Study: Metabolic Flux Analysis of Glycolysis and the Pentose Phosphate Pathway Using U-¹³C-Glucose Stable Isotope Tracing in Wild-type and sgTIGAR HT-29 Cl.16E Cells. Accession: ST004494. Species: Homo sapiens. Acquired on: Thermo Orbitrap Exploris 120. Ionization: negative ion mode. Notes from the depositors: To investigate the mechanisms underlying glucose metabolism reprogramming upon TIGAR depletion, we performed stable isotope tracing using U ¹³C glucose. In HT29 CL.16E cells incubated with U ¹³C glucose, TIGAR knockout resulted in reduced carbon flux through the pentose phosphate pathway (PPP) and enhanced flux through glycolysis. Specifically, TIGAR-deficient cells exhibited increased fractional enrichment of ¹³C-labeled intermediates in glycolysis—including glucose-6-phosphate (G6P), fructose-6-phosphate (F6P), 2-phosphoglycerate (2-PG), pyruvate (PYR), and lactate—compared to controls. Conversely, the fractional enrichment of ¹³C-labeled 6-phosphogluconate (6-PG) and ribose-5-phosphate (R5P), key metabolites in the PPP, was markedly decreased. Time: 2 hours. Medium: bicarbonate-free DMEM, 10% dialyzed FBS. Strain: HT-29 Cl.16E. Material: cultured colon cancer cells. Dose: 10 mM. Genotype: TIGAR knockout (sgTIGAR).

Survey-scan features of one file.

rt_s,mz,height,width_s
242,75.0088,4.2e5,2
242,105.0193,1.9e5,7
243,149.0455,8.7e5,2
243,117.0193,2.1e5,1
243,128.0354,1.9e6,3
243,212.0540,1.9e6,4
243,299.0651,1.5e6,2
243,131.0543,1.0e6,2
243,231.0025,8.6e5,4
243,188.0096,6.2e5,1
243,228.0280,6.0e5,4
243,190.0066,2.1e5,3
243,203.9835,1.8e5,4
243,87.0451,1.8e5,5
243,168.9894,4.0e5,2
244,288.0701,3.1e5,3
244,89.0244,1.1e6,4
244,77.0155,2.3e5,2
245,124.0074,1.5e6,1
245,305.0231,2.0e5,13
245,146.9660,6.8e5,4
245,77.0155,2.8e5,1
245,167.0211,1.1e6,2
245,220.0075,9.0e5,2
245,149.0455,4.7e5,1
245,126.0032,4.4e5,1
245,79.9573,3.3e5,1
245,224.0209,2.2e5,2
246,277.0476,4.3e5,2
246,300.0395,2.8e5,2
246,298.0004,2.3e5,2
246,215.0397,2.0e5,1
246,221.9844,1.9e5,2
246,293.0216,1.8e5,2
246,194.9058,1.8e5,7
246,125.0107,6.2e5,1
246,224.9589,4.4e5,2
246,286.0399,2.7e5,1
246,347.0750,1.9e5,2
246,282.0265,1.1e6,2
246,181.9660,2.8e5,2
247,138.0399,2.0e5,2
247,89.0244,1.2e6,1
247,596.9450,4.8e5,2
247,743.9418,2.4e5,2
247,598.9413,1.9e5,2
247,449.9484,2.2e5,2
247,684.0037,2.1e5,2
247,831.0004,2.0e5,2
247,117.0194,7.8e5,4
247,279.0529,5.4e5,2
247,116.9286,4.2e5,10
247,112.9856,3.4e5,7
247,574.9631,3.0e5,2
247,624.0663,2.4e5,2
247,283.0663,2.0e5,2
247,874.0953,1.8e5,1
248,499.0514,8.2e5,2
248,558.9892,5.4e5,2
248,433.9745,5.4e5,3
248,537.0073,5.1e5,2
248,374.0366,4.3e5,2
248,193.0822,4.0e5,2
248,217.9524,3.6e5,3
248,749.0804,2.6e5,2
248,809.0185,2.3e5,2
248,191.0197,2.2e5,1
248,662.0219,2.2e5,2
248,787.0365,2.1e5,2
248,115.0038,2.1e5,3
248,130.0510,1.2e6,1
248,125.0068,9.0e5,3
248,521.0332,6.3e5,2
248,293.0328,5.4e5,4
248,136.8917,4.6e5,2
248,505.1062,4.4e5,2
248,168.9894,4.3e5,6
248,411.9925,4.0e5,2
248,652.1029,3.1e5,2
248,630.1207,3.1e5,2
248,138.0400,2.7e5,2
248,771.0625,2.6e5,2
248,777.1172,2.4e5,1
248,135.8948,2.2e5,2
248,133.0143,5.6e5,2
248,396.0186,5.3e5,2
248,543.0152,4.0e5,3
248,125.0045,3.9e5,3
248,383.1002,2.7e5,1
248,253.1445,2.4e5,3
248,119.9761,2.1e5,3
248,288.9741,2.1e5,4
248,580.9711,5.8e5,3
248,158.9391,2.6e5,3
249,418.0006,8.5e5,3
249,564.9972,6.3e5,1
249,424.0554,6.0e5,1
249,587.0259,4.0e5,1
249,571.0523,3.4e5,1
249,106.9808,2.8e5,3
249,727.9678,2.7e5,1
249,593.0806,2.6e5,1
249,230.0782,2.5e5,2
249,440.0292,2.5e5,3
249,272.0031,2.1e5,1
249,299.0876,1.9e5,3
249,446.0841,1.9e5,2
249,282.0263,1.8e6,1
249,364.0917,1.2e6,1
249,442.1330,1.0e6,1
249,149.0455,9.0e5,4
249,374.0938,6.0e5,1
249,430.1101,5.9e5,1
249,347.0747,4.7e5,1
249,286.0398,4.5e5,1
249,447.1497,3.7e5,1
249,181.9660,3.2e5,2
249,577.1066,2.9e5,1
249,275.0539,2.5e5,1
249,154.9474,2.4e5,1
249,466.1234,1.8e5,2
249,89.0244,1.6e6,4
249,215.0395,1.4e6,1
249,161.0454,1.2e6,1
249,235.0368,1.2e6,1
249,311.0980,9.7e5,1
249,112.0516,9.1e5,4
249,119.0169,7.6e5,1
249,113.0243,7.5e5,1
249,241.0916,6.9e5,1
249,89.0437,6.9e5,3
249,92.0345,5.5e5,12
249,239.0771,4.8e5,1
249,85.0043,4.7e5,9
249,167.0655,4.2e5,1
249,116.0717,4.0e5,6
249,101.0243,3.8e5,1
249,71.0138,3.7e5,1
249,85.0294,2.6e5,1
250,170.0435,1.5e6,1
250,130.0510,1.1e6,2
250,780.0312,1.3e6,2
250,294.0684,1.2e6,1
250,485.0033,1.2e6,2
250,288.0136,1.1e6,1
250,403.0003,5.6e5,2
250,829.0780,1.4e6,2
250,447.0349,7.7e5,1
250,1020.0842,1.5e6,3
250,305.0330,1.4e6,2
250,127.0013,1.4e6,6
250,283.0285,1.3e6,1
250,223.0264,9.3e5,1
250,505.1002,7.6e5,3
250,72.0091,4.4e5,3
251,813.0155,1.8e6,9
251,606.8229,9.8e5,1
251,554.0401,1.9e6,5
251,118.9695,1.5e6,3
251,701.0224,1.3e6,4
251,854.9996,1.1e6,4
251,76.8973,5.5e5,1
251,291.0074,1.4e6,8
251,692.9911,1.2e6,4
251,282.9757,1.1e6,8
251,882.0524,8.9e5,8
251,76.2560,8.4e5,2
251,937.0022,8.2e5,4
251,990.5647,7.9e5,1
251,895.0176,6.9e5,4
251,137.7587,6.0e5,2
251,633.0673,1.8e6,8
251,223.0274,1.2e6,4
251,203.0740,1.2e6,8
251,364.9787,1.2e6,3
252,619.0195,1.8e6,5
252,373.0105,1.3e6,9
252,448.0679,5.8e5,3
252,455.0136,1.1e6,9
252,783.0258,7.7e5,2
252,857.0817,7.2e5,4
252,117.2579,5.9e5,5
252,158.2599,5.7e5,3
252,591.0245,1.0e6,12
252,96.7570,7.8e5,3
253,971.3882,7.0e5,2
253,609.9941,5.3e5,3
253,1014.5304,1.5e6,3
253,610.9881,1.0e6,4
253,537.0168,1.6e6,2
253,106.7838,1.6e6,7
253,198.9756,1.3e6,4
253,88.6722,9.1e5,10
253,124.0016,8.9e5,12
253,293.0046,1.3e6,1
253,932.5283,1.0e6,8
253,137.7588,7.1e5,1
254,850.0240,1.1e6,4
254,388.0378,8.5e5,2
254,76.2561,7.7e5,5
